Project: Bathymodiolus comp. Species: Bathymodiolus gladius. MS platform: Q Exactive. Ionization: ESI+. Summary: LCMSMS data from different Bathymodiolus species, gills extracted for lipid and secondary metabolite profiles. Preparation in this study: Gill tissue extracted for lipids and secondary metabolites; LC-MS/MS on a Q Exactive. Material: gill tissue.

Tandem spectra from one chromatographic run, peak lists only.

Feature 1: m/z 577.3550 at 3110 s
#Product m/z	Relative
59.961	2
61.029	2
72.009	1
90.977	8
124.891	2
143.051	2
272.874	3
285.007	2
321.862	2
352.949	2
487.319	3
497.278	9
505.326	3
536.042	2
577.352	100

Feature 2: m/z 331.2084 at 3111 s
#Product m/z	Relative
98.984	16
240.867	5
258.877	24
268.263	12
269.267	81
270.270	12
284.856	7
302.867	29
303.868	3
331.209	100

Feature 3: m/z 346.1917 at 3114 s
#Product m/z	Relative
69.070	4
81.070	4
83.086	3
95.086	4
210.873	5
212.872	6
255.156	8
266.247	9
270.877	4
272.873	4
273.168	6
274.871	7
284.258	100
285.262	27
287.146	7
338.801	6
343.164	5
346.192	31

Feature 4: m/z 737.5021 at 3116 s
#Product m/z	Relative
54.969	2
59.050	3
84.114	2
90.977	9
184.073	3
313.790	2
500.855	2
660.619	3
737.507	100

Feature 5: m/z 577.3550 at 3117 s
#Product m/z	Relative
59.050	2
90.977	5
143.851	2
272.872	2
300.865	2
497.276	7
505.330	3
522.688	2
577.351	100

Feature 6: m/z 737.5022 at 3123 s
#Product m/z	Relative
59.050	4
90.977	5
158.131	2
184.073	3
345.912	2
737.505	100

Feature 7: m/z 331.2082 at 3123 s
#Product m/z	Relative
98.984	17
240.867	4
258.877	24
268.263	13
269.266	87
270.270	12
284.856	7
302.867	26
303.867	3
331.209	100

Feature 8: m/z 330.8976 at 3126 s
#Product m/z	Relative
98.985	18
240.866	3
258.877	17
268.263	14
269.267	100
270.270	9
284.856	6
302.867	20

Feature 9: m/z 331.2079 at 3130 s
#Product m/z	Relative
98.985	16
240.866	4
258.877	23
268.263	12
269.267	79
270.270	11
284.856	7
302.867	27
303.867	3
331.209	100

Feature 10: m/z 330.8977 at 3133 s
#Product m/z	Relative
98.985	16
258.877	17
268.263	15
269.267	100
270.270	9
284.856	6
302.867	22

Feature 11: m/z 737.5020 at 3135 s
#Product m/z	Relative
67.049	7
67.053	10
90.977	10
96.863	2
184.074	2
238.089	2
319.854	2
343.000	2
737.502	100

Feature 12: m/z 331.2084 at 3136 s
#Product m/z	Relative
98.985	16
240.866	4
258.877	23
268.263	12
269.267	81
270.270	12
284.856	7
302.867	27
303.867	3
331.209	100

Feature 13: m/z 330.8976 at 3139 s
#Product m/z	Relative
98.985	17
240.866	3
258.877	18
268.263	14
269.267	100
270.270	10
284.856	5
302.867	23

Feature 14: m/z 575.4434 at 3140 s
#Product m/z	Relative
57.071	34
59.050	44
69.914	28
89.060	53
90.977	100
109.914	26
170.083	29
270.875	33
290.245	27
316.967	28
366.777	39
446.434	32
569.844	26

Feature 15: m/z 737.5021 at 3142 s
#Product m/z	Relative
59.050	4
67.927	2
90.977	12
618.064	2
626.926	3
631.524	2
654.362	2
737.503	100

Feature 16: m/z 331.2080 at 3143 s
#Product m/z	Relative
98.985	16
240.866	4
258.877	21
268.263	13
269.266	85
270.270	12
284.856	7
302.867	26
331.209	100

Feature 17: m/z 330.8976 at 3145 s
#Product m/z	Relative
98.985	15
240.866	3
258.877	20
268.263	15
269.267	100
270.270	9
284.856	7
302.867	25

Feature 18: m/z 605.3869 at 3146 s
#Product m/z	Relative
90.977	3
120.899	1
168.869	1
364.780	2
536.978	1
567.372	1
605.387	100

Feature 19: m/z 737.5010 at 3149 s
#Product m/z	Relative
59.050	3
90.977	3
164.008	3
294.678	2
737.502	100

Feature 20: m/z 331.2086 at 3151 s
#Product m/z	Relative
98.985	16
240.866	4
258.877	24
268.263	13
269.267	84
270.270	12
284.856	7
302.867	25
303.867	3
331.209	100

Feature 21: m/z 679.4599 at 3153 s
#Product m/z	Relative
59.050	2
89.060	1
90.977	5
184.074	2
203.196	1
334.751	1
350.988	1
409.437	1
443.212	1
679.461	100

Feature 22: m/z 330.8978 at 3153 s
#Product m/z	Relative
98.985	18
240.866	3
258.877	16
268.264	16
269.267	100
270.270	9
284.856	5
302.867	22

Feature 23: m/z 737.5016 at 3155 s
#Product m/z	Relative
90.977	3
98.010	2
195.001	2
233.173	2
271.962	2
737.503	100

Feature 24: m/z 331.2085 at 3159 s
#Product m/z	Relative
98.985	17
240.866	5
258.877	23
268.263	14
269.267	83
270.270	12
284.856	8
302.867	28
303.867	3
331.209	100

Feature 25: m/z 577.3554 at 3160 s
#Product m/z	Relative
60.972	1
69.879	2
81.070	2
90.976	7
205.022	2
256.080	2
264.864	2
272.872	3
287.941	2
314.834	2
324.832	2
345.185	2
417.667	2
497.278	3
505.325	3
577.352	100

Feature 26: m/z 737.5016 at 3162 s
#Product m/z	Relative
59.050	3
62.089	2
90.977	8
91.013	2
164.009	2
196.910	2
279.049	2
279.082	2
404.055	2
501.680	2
737.503	100

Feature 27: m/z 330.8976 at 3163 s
#Product m/z	Relative
98.985	18
240.866	4
258.877	18
268.263	13
269.267	100
270.270	9
284.856	6
302.867	23

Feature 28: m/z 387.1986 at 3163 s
#Product m/z	Relative
57.071	6
59.050	5
60.082	5
69.070	4
90.977	4
149.023	24
191.031	6
212.953	19
230.963	5
247.094	18
256.942	19
263.089	15
274.953	100
275.957	4
278.112	4
287.146	79
288.150	5
387.197	51

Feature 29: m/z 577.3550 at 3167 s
#Product m/z	Relative
57.990	1
81.070	2
90.977	3
91.058	3
187.773	2
239.097	2
272.872	5
302.867	2
350.988	2
368.775	2
487.324	2
497.283	9
505.332	3
577.352	100

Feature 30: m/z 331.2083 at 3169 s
#Product m/z	Relative
98.984	16
240.866	5
258.877	23
268.263	13
269.267	88
270.270	12
284.856	8
302.867	29
303.867	3
331.209	100

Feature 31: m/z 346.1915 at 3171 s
#Product m/z	Relative
81.070	4
95.086	4
208.877	3
210.873	5
212.871	7
229.104	4
255.156	8
266.247	10
270.876	5
272.874	4
273.167	5
274.871	7
284.258	100
285.262	27
287.146	7
338.800	5
343.163	4
346.192	29

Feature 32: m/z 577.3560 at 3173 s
#Product m/z	Relative
90.977	4
91.058	2
95.086	2
194.224	2
272.872	2
458.153	2
464.489	2
497.277	8
545.329	2
577.353	100

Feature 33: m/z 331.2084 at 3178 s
#Product m/z	Relative
98.985	20
240.866	4
258.877	24
268.263	14
269.267	87
270.270	11
284.856	8
302.867	26
303.868	3
331.209	100

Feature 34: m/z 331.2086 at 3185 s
#Product m/z	Relative
98.985	16
240.866	4
258.877	22
268.263	12
269.267	82
270.270	12
284.856	7
302.867	24
303.868	3
331.209	100

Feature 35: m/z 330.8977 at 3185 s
#Product m/z	Relative
98.985	15
240.866	4
258.877	17
268.263	14
269.267	100
270.270	9
284.856	6
302.867	20

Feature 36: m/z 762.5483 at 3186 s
#Product m/z	Relative
59.050	5
89.060	2
90.977	9
120.910	2
138.904	2
146.982	4
184.073	5
281.080	2
334.269	2
452.953	2
498.785	2
762.548	100

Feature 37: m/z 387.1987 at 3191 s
#Product m/z	Relative
57.071	8
59.050	8
59.061	6
60.082	7
90.977	6
149.023	31
191.031	6
212.952	24
230.963	6
247.094	15
256.942	19
263.088	17
274.953	100
275.957	5
287.146	86
292.963	6
321.141	9
387.197	48

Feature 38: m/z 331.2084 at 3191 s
#Product m/z	Relative
98.985	17
240.866	5
258.877	26
268.263	13
269.267	86
270.270	13
284.856	8
302.867	29
331.209	100

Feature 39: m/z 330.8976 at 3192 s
#Product m/z	Relative
98.985	17
240.866	4
258.877	20
268.263	15
269.267	100
270.270	9
284.856	6
302.867	23

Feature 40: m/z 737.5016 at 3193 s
#Product m/z	Relative
59.050	2
80.948	2
90.977	3
109.021	2
184.074	2
237.802	2
238.253	2
246.045	2
292.690	2
317.148	2
637.805	2
737.502	100

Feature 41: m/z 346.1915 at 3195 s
#Product m/z	Relative
69.071	4
81.070	6
83.086	4
95.086	5
210.873	5
212.872	6
255.157	8
266.247	10
270.877	4
272.875	3
273.167	5
274.871	8
284.258	100
285.262	26
287.146	6
338.801	5
343.162	4
346.192	33

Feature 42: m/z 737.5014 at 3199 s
#Product m/z	Relative
54.980	2
59.050	4
67.034	2
90.977	4
109.070	2
146.983	3
450.376	2
524.726	2
737.502	100

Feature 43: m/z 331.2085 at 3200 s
#Product m/z	Relative
98.985	17
240.867	4
258.877	22
268.263	12
269.267	84
270.270	12
284.856	7
302.867	25
331.209	100

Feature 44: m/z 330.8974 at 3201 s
#Product m/z	Relative
98.985	17
240.866	3
258.877	19
268.263	14
269.267	100
270.270	9
284.856	6
302.867	23

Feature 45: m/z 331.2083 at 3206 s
#Product m/z	Relative
98.985	18
240.866	4
258.877	20
268.263	12
269.267	84
270.270	13
284.857	6
302.867	23
331.209	100

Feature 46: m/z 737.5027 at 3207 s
#Product m/z	Relative
54.080	2
59.050	5
67.052	17
90.977	7
197.972	2
375.996	2
575.457	2
737.504	100

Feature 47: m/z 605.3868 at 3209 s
#Product m/z	Relative
59.050	1
80.949	1
247.949	1
280.872	1
325.874	1
356.958	1
400.093	1
605.388	100

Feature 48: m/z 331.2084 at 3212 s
#Product m/z	Relative
98.985	17
240.867	4
258.877	20
268.263	12
269.267	75
270.270	12
284.856	7
302.867	24
303.867	2
331.209	100

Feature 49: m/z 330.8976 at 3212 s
#Product m/z	Relative
98.985	16
240.866	3
258.877	20
268.263	16
269.267	100
270.270	9
284.856	6
302.867	24

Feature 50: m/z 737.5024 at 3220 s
#Product m/z	Relative
59.050	4
90.872	2
90.977	9
116.075	2
386.880	2
402.759	3
639.872	2
735.069	2
737.502	100

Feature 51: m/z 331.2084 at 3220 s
#Product m/z	Relative
98.985	17
240.866	4
258.877	22
268.263	13
269.267	86
270.270	13
284.856	7
302.867	27
303.868	3
331.209	100

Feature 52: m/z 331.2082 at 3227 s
#Product m/z	Relative
98.985	15
240.867	5
258.877	22
268.263	13
269.267	81
270.270	11
284.856	8
302.867	27
303.867	3
331.209	100

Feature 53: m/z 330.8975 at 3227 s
#Product m/z	Relative
98.985	17
240.865	3
258.877	18
268.263	15
269.267	100
270.270	9
284.856	6
302.867	22

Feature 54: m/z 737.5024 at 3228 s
#Product m/z	Relative
59.050	3
68.079	2
90.977	3
124.048	2
164.211	2
362.308	2
444.857	3
707.099	2
737.504	100

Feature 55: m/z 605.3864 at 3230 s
#Product m/z	Relative
58.888	1
90.977	2
184.071	1
605.388	100

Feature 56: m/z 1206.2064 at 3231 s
#Product m/z	Relative
442.766	10
517.854	25
519.853	40
520.852	6
521.847	35
572.674	16
598.688	10
611.773	30
612.777	22
613.773	100
614.777	10
637.754	28
638.753	21
639.752	97
640.753	11
655.764	12
656.762	11
657.762	53

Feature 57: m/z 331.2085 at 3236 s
#Product m/z	Relative
98.985	17
240.866	4
258.877	23
268.263	13
269.267	85
270.270	12
284.856	7
302.867	26
331.209	100

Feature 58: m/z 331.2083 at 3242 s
#Product m/z	Relative
98.985	16
240.866	4
258.877	23
268.263	12
269.267	78
270.270	12
284.856	8
302.867	30
303.867	3
331.209	100

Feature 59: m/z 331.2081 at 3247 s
#Product m/z	Relative
98.985	17
240.866	4
258.877	22
268.263	12
269.267	79
270.270	12
284.856	7
302.867	25
303.866	3
331.209	100

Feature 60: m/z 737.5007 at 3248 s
#Product m/z	Relative
64.084	1
90.977	9
232.186	2
296.727	2
339.412	2
348.854	2
514.189	2
616.665	2
674.428	2
711.233	2
737.503	100

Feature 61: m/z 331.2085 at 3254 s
#Product m/z	Relative
98.985	19
240.866	4
258.877	23
268.263	14
269.267	92
270.270	11
284.856	8
302.867	26
331.209	100

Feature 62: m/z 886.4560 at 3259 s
#Product m/z	Relative
86.097	51
90.977	4
104.107	4
125.000	8
181.026	23
184.074	3
248.003	18
291.993	18
310.004	8
341.146	5
500.313	100
501.316	13
503.151	19
562.228	17
564.244	3

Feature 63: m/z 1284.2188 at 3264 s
#Product m/z	Relative
519.852	25
521.849	52
522.847	16
523.848	44
524.852	15
525.845	20
574.673	10
576.667	17
615.771	61
616.772	43
617.768	94
641.750	52
642.752	48
643.748	100
644.747	10
659.761	24
660.761	21
661.761	45

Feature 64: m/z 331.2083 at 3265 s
#Product m/z	Relative
98.985	16
240.866	4
258.877	22
268.263	12
269.267	86
270.270	13
284.856	7
302.867	25
303.868	3
331.209	100

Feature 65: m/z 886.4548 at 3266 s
#Product m/z	Relative
71.074	4
81.070	3
86.097	57
90.977	5
95.086	4
104.108	5
125.000	5
181.026	23
248.002	17
291.993	26
310.003	14
341.147	5
500.314	100
501.316	14
503.154	19
524.312	3
562.227	15
564.240	4

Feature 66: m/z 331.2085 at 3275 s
#Product m/z	Relative
98.985	18
240.866	5
258.877	22
268.263	13
269.267	87
270.270	13
284.856	8
302.867	26
303.868	3
331.209	100

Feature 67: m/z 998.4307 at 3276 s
#Product m/z	Relative
86.097	30
90.977	3
146.982	70
311.258	12
463.221	4
500.312	11
568.794	3
571.475	17
577.295	8
577.793	10
578.292	11
578.787	3
593.453	100
594.456	20
608.757	4
717.446	8

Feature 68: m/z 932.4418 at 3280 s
#Product m/z	Relative
86.097	44
90.977	6
146.982	80
311.257	14
463.223	6
500.312	7
571.470	13
572.472	6
593.454	100
594.457	46
595.457	13
717.445	11

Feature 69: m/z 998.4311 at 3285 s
#Product m/z	Relative
86.097	31
146.982	64
311.258	12
463.222	5
476.314	5
500.315	5
571.470	13
593.454	100
594.457	23
717.446	8

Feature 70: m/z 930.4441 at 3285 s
#Product m/z	Relative
86.097	34
93.070	3
95.086	4
104.108	4
146.982	57
311.258	11
463.220	4
476.313	4
500.311	7
571.472	12
578.792	4
579.794	3
593.454	100
594.456	19
672.747	4
717.445	8
776.515	4

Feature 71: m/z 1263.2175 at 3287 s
#Product m/z	Relative
146.982	24
523.848	56
524.847	27
525.845	96
526.846	24
527.845	30
578.669	19
593.457	30
619.767	97
620.769	73
621.767	100
644.751	19
645.746	80
646.747	64
647.745	90
663.754	35
664.759	26
665.756	40

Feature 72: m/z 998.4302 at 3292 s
#Product m/z	Relative
86.097	30
146.982	63
177.164	3
311.258	13
463.221	4
476.313	4
500.312	5
571.472	13
593.454	100
594.457	20
717.445	8

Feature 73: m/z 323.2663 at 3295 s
#Product m/z	Relative
59.050	11
81.070	4
83.086	3
95.086	5
101.060	4
232.835	12
250.846	6
250.886	3
254.883	3
262.214	100
263.218	6
264.230	4
269.893	9
276.825	7
294.836	71
295.837	9
308.243	5
323.265	14

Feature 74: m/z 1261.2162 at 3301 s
#Product m/z	Relative
146.981	13
446.765	13
521.849	34
522.851	19
523.847	69
524.849	16
525.846	34
578.669	12
593.453	13
617.768	71
618.770	56
619.768	94
643.748	62
644.749	61
645.746	100
661.758	33
662.761	30
663.757	43
